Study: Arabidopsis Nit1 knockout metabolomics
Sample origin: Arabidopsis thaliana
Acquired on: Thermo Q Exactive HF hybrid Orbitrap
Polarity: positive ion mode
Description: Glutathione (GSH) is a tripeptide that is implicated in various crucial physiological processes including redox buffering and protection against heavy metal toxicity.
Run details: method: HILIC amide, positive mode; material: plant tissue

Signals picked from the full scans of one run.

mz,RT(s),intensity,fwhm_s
191.143,401,1.2e6,4
328.197,401,1.1e6,3
339.119,402,5.1e6,2
125.071,402,5.0e6,1
384.177,402,2.9e6,2
88.076,402,6.4e6,10
95.060,402,4.0e6,2
267.111,402,3.2e6,2
234.020,402,2.8e6,4
74.097,402,2.7e6,8
377.075,402,1.8e6,2
160.076,402,1.7e6,2
355.187,402,1.7e6,2
433.147,402,1.6e6,2
305.087,402,1.6e6,2
321.095,402,1.5e6,5
338.138,402,1.1e6,2
100.076,403,6.9e6,8
343.043,403,3.3e6,2
386.181,403,2.0e6,2
144.079,403,1.6e6,3
292.133,403,1.4e6,2
112.896,404,2.2e6,3
385.107,404,1.9e6,2
223.054,404,1.1e6,2
181.038,404,7.9e6,2
146.165,404,7.7e6,5
129.139,404,1.0e6,7
169.074,404,4.4e6,3
205.097,405,7.5e6,2
188.071,405,2.8e6,2
603.204,405,2.3e6,2
281.009,405,1.4e6,2
396.150,405,1.0e6,2
243.053,405,1.0e6,2
74.097,405,2.4e6,3
241.998,406,8.6e6,2
506.206,406,1.9e6,2
325.960,406,1.2e6,2
156.042,406,1.1e6,9
103.054,406,1.0e6,3
380.218,406,2.2e6,3
240.082,406,1.5e6,17
741.224,406,9.7e5,2
560.234,407,1.3e6,3
273.049,407,1.1e6,4
76.076,408,1.6e6,2
581.164,408,1.6e6,2
137.063,409,2.9e6,2
299.116,409,2.7e6,3
100.076,409,4.2e6,3
123.928,409,1.3e6,4
163.090,410,5.4e6,4
201.046,410,1.1e6,4
304.079,411,9.6e5,2
123.928,411,1.6e6,2
182.058,413,3.4e6,3
86.096,413,2.5e6,2
144.102,413,2.2e6,4
556.015,413,6.2e6,2
208.014,413,5.6e6,3
518.059,413,2.8e6,2
122.929,413,2.4e6,9
400.146,413,2.3e6,2
123.928,413,2.1e6,2
242.061,413,1.9e6,3
438.102,413,1.5e6,2
238.093,413,1.5e6,3
291.975,413,1.3e6,2
639.977,413,9.8e5,3
307.079,415,4.3e6,3
201.089,415,1.1e6,16
234.126,415,1.7e6,14
122.919,415,1.5e6,10
123.928,416,2.4e6,3
226.066,416,1.1e6,8
229.066,416,1.6e6,2
210.882,417,1.4e6,10
544.730,417,5.9e6,9
626.693,417,4.0e6,8
794.616,417,1.9e6,7
878.577,417,1.3e6,8
378.805,417,1.0e6,9
710.655,418,2.5e6,7
126.921,418,1.4e6,10
72.710,418,1.2e6,10
294.843,419,3.7e6,10
196.181,419,3.5e6,3
546.728,419,1.5e6,9
462.766,419,1.4e6,10
79.990,419,1.3e6,15
880.576,419,1.1e6,8
543.735,419,9.6e5,8
146.063,420,1.4e6,4
122.931,420,1.1e6,6
100.076,420,5.2e6,12
188.051,421,5.6e6,2
245.098,421,1.4e6,2
74.097,421,3.4e6,3
188.111,421,2.9e6,12
130.086,421,2.2e6,3
282.178,422,6.2e6,2
202.126,422,4.7e6,14
291.234,422,3.3e6,2
273.121,422,2.6e6,2
126.137,422,2.3e6,3
164.092,422,1.2e6,3
266.223,422,1.1e6,3
128.140,422,1.1e6,3
474.161,422,1.0e6,2
222.197,422,2.5e6,2
86.096,422,2.4e6,1
146.064,423,3.9e6,5
261.156,423,1.0e6,4
133.105,423,2.1e6,1
208.014,424,6.0e6,2
88.076,424,5.6e6,5
441.179,424,1.7e6,2
146.165,426,4.4e6,21
277.158,426,9.9e5,2
354.119,426,7.2e6,3
62.060,426,7.2e6,1
392.075,426,2.6e6,2
207.065,426,1.6e6,3
290.064,426,1.3e6,4
113.107,426,1.0e6,19
194.118,427,1.2e6,3
321.095,427,4.8e6,3
332.134,427,2.9e6,6
440.177,428,2.2e6,3
461.106,428,1.6e6,3
307.079,429,1.2e6,3
208.181,430,6.4e6,2
129.122,430,6.2e6,3
88.076,430,6.0e6,8
74.097,430,3.6e6,7
326.145,430,2.2e6,3
380.097,430,2.0e6,3
342.141,430,3.2e6,3
252.207,431,6.5e6,2
374.145,431,1.5e6,3
396.177,431,1.4e6,2
146.060,432,4.3e6,2
325.140,432,2.6e6,2
793.330,432,1.4e6,2
323.056,432,2.8e6,3
576.229,433,2.2e6,2
100.076,434,5.8e6,13
386.131,434,5.0e6,2
224.078,434,4.2e6,2
335.074,434,3.0e6,6
541.999,434,1.8e6,2
504.043,434,1.3e6,2
483.114,434,1.3e6,2
256.202,434,2.5e6,2
303.193,434,1.3e6,2
282.120,436,7.1e6,3
215.050,436,2.8e6,2
217.119,436,2.7e6,3
146.081,436,1.9e6,5
174.095,436,1.2e6,8
88.076,436,6.3e6,3
100.076,436,5.4e6,3
74.097,436,3.9e6,5
279.111,436,1.3e6,3
393.080,436,1.1e6,2
267.111,436,1.1e6,3
309.041,436,9.6e5,3
522.201,437,7.5e6,3
176.011,437,7.2e6,2
174.035,437,6.3e6,3
133.032,437,2.3e6,4
70.065,438,6.1e6,3
118.069,438,5.1e6,3
305.121,438,4.0e6,4
439.219,438,3.9e6,2
271.151,438,3.8e6,2
158.061,438,3.5e6,3
137.079,438,3.8e6,3
255.098,439,5.0e6,3
123.055,439,2.0e6,3
250.147,439,7.7e6,3
288.103,439,7.3e6,2
304.080,439,6.7e6,2
101.042,439,5.5e6,2
100.076,439,5.4e6,4
422.166,440,3.4e6,4
443.095,440,4.6e6,7
225.076,440,2.4e6,3
432.187,440,1.5e6,2
207.065,440,1.2e6,2
88.076,441,5.4e6,8
348.195,441,1.3e6,2
134.081,441,1.1e6,3
414.162,441,1.1e6,3
106.269,441,1.0e6,3
263.053,441,7.0e6,3
146.165,441,3.3e6,10
309.041,441,2.7e6,2
247.079,441,1.9e6,2
246.134,441,1.6e6,7
244.213,442,5.3e6,2
543.148,442,1.3e6,3
279.111,442,1.3e6,2
271.069,442,1.1e6,3
219.036,442,2.0e6,9
219.011,443,1.1e6,10
219.014,443,3.1e6,9
127.039,443,3.0e6,4
219.017,443,2.9e6,9
85.029,443,2.7e6,5
197.032,443,2.4e6,3
227.043,443,2.4e6,2
181.058,443,1.9e6,2
111.055,443,1.1e6,3
284.090,444,4.1e6,5
248.032,444,2.0e6,3
379.083,444,2.0e6,4
380.077,444,2.0e6,4
160.097,444,1.7e6,3
363.069,444,1.1e6,2
258.020,444,1.0e6,2
145.050,445,4.7e6,6
234.020,445,3.4e6,4
237.085,445,3.0e6,3
405.116,445,2.3e6,4
235.023,445,1.7e6,7
332.134,445,1.7e6,7
427.121,445,1.5e6,4
268.116,445,1.5e6,4
175.119,445,1.0e6,8
319.079,445,1.0e6,2
305.121,445,3.7e6,3
85.029,445,3.7e6,2
127.039,445,3.7e6,8
163.060,445,2.0e6,12
181.090,445,1.4e6,10
215.102,445,1.3e6,3
519.148,445,1.3e6,2
553.180,445,1.3e6,4
444.162,445,9.9e5,2
198.097,446,8.2e6,12
116.071,446,2.1e6,4
100.076,446,5.2e6,4
134.081,446,3.7e6,2
85.029,446,3.5e6,5
145.050,447,5.5e6,7
124.087,447,4.1e6,1
72.044,447,3.4e6,2
130.050,447,2.7e6,3
291.167,447,2.1e6,10
184.058,447,1.6e6,3
84.044,447,1.5e6,8
242.043,447,1.4e6,7
200.032,447,1.3e6,3
246.020,447,1.3e6,3
359.085,447,1.2e6,3
350.086,447,9.8e5,3
356.157,447,3.7e6,3
249.037,447,1.9e6,10
236.056,448,6.7e6,2
134.081,448,4.4e6,3
244.079,448,4.0e6,4
274.012,448,3.7e6,2
201.171,448,2.9e6,3
289.986,448,1.6e6,2
131.129,448,1.6e6,7
336.077,448,4.9e6,3
337.071,448,2.4e6,3
394.201,448,1.7e6,4
279.111,448,1.0e6,3
397.166,448,1.0e6,3
383.116,449,3.4e6,8
228.171,449,1.2e6,3
339.048,449,5.0e6,4
277.122,450,5.0e6,3
553.180,450,4.1e6,3
323.074,450,3.2e6,3
401.048,450,3.2e6,2
147.090,450,3.0e6,3
199.181,450,2.2e6,2
527.984,450,2.2e6,4
380.119,450,1.7e6,3
86.060,450,1.5e6,3
385.074,450,1.5e6,2
128.082,450,1.2e6,3
85.028,451,3.8e6,2
512.010,451,1.9e6,4
286.150,451,1.9e6,5
237.087,451,1.7e6,2
314.145,451,1.7e6,5
245.150,451,1.5e6,2
97.029,451,1.5e6,12
188.128,451,1.1e6,4
490.028,451,6.3e6,2
353.171,451,6.0e6,2
246.134,451,5.2e6,2
100.076,451,5.1e6,5
142.069,451,3.7e6,2
410.071,451,3.5e6,2
233.150,451,2.8e6,2
240.127,451,2.6e6,2
474.054,451,2.5e6,2
394.097,451,2.0e6,2
98.060,451,1.5e6,1
204.087,451,1.5e6,2
139.039,451,1.5e6,2
96.081,451,1.4e6,2
219.134,451,1.4e6,2
310.129,451,1.4e6,2
196.064,451,1.4e6,2
497.130,451,1.3e6,2
284.062,451,1.2e6,2
142.086,451,1.1e6,2
339.093,451,1.1e6,2
97.089,451,1.1e6,2
515.224,451,1.1e6,2
149.063,451,1.0e6,3
472.200,451,9.8e5,2
158.081,452,3.1e6,2
378.140,452,2.4e6,2
160.043,452,1.1e6,2
192.051,452,1.1e6,3
178.053,452,9.6e5,2
280.176,452,7.2e6,2
299.056,452,4.7e6,2
102.055,452,2.9e6,2
120.066,452,2.8e6,2
537.206,452,2.4e6,4
510.182,452,1.8e6,2
217.119,452,1.8e6,2
203.139,452,1.6e6,2
531.112,452,1.5e6,2
271.022,452,1.3e6,2
417.133,452,1.1e6,2
98.060,452,8.2e6,2
399.069,452,7.3e6,2
133.117,452,4.6e6,2
182.081,453,5.0e6,2
383.095,453,4.9e6,2
249.037,453,2.8e6,2
146.165,453,2.1e6,2
133.110,453,9.8e5,2
333.116,453,4.2e6,3
321.037,453,1.9e6,2
375.153,453,1.8e6,2
184.058,453,1.3e6,2
220.064,453,1.3e6,4
236.132,454,3.9e6,3
258.114,454,3.3e6,2
308.122,454,2.8e6,1
72.081,454,7.6e6,3
497.994,454,3.2e6,8
154.095,454,1.6e6,2
263.137,454,1.1e6,4
162.050,455,5.9e6,2
100.076,455,4.6e6,4
226.952,455,7.4e6,2
362.071,455,5.2e6,2
550.008,455,4.4e6,2
158.964,455,3.2e6,2
184.040,455,2.2e6,2
200.975,455,1.8e6,3
324.010,455,1.5e6,2
617.995,455,1.2e6,2
348.055,455,1.2e6,2
228.022,455,1.1e6,2
268.962,455,1.0e6,2
296.010,455,9.9e5,2
256.023,455,7.8e6,4
221.003,455,7.3e6,5
64.016,455,6.2e6,2
225.035,455,3.2e6,5
242.986,455,1.7e6,3
182.061,455,1.7e6,4
271.040,455,1.6e6,3
274.090,455,1.5e6,4
190.993,455,1.1e6,5
200.018,455,1.1e6,3
150.998,455,9.6e5,4
177.156,456,6.6e6,2
178.993,456,5.8e6,5
72.081,456,5.8e6,6
138.053,456,3.9e6,3
180.075,456,1.4e6,5
195.024,456,1.2e6,4
162.058,456,6.2e6,7
236.072,456,4.2e6,4
130.086,457,3.7e6,3
129.037,457,1.0e6,3
154.168,457,2.5e6,4
182.079,457,1.2e6,3
86.060,457,5.2e6,2
331.100,458,3.6e6,5
192.030,458,2.6e6,3
182.030,458,2.5e6,7
218.028,458,1.5e6,6
366.066,458,1.3e6,7
441.068,458,1.1e6,6
178.036,458,8.6e6,6
